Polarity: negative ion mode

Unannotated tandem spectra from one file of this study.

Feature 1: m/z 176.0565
54.0508 500
71.6831 999
90.2315 520
124.3100 607
151.4870 539
152.5179 515

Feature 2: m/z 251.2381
69.1258 57
83.0501 16
209.1925 68
251.2385 999

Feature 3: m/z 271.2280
59.0135 999

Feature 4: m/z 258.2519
51.0140 9
75.0789 12
102.9488 38
146.9390 37
258.2523 999

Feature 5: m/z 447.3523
63.3758 855
71.6865 999
258.2528 882
401.6717 833

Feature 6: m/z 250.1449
70.8766 5
70.8938 5
250.1456 999

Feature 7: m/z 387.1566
163.0133 62
165.1889 63
192.9520 55
387.1570 999

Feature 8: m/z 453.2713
69.0836 353
70.0471 120
389.2556 999
407.2672 687

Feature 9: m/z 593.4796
171.1027 52
240.1398 30
295.2267 36
315.2557 64
338.3725 35
397.3953 29
468.8050 36
557.4636 34
575.4688 111
593.4809 999

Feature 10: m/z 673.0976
96.9763 194
98.9721 647
152.9844 80
169.0275 356
181.0084 52
189.0336 82
321.0237 82
323.0199 999
341.0321 155
343.0262 275

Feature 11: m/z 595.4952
70.1033 162
205.1010 33
279.2331 185
297.2439 158
315.2545 119
552.4833 30
559.4650 47
563.6441 31
577.4835 72
595.4976 999

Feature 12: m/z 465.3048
96.9603 999
465.3053 599

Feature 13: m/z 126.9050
69.9951 15
71.0503 5
71.2424 14
126.9049 999

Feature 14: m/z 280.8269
69.9307 999
78.0041 243
118.0502 494
251.8478 228

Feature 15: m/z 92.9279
61.6901 26
63.2011 30
69.6234 221
70.8622 32
71.1733 72
79.1397 31
90.6398 31
92.9278 999

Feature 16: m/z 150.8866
92.9279 999

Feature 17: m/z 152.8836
92.9278 481
94.9250 999

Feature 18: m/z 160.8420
53.9286 9
59.0132 9
71.0135 7
76.0311 11
87.0085 20
125.8729 28
160.8418 999

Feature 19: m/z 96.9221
78.9588 999
96.9219 50
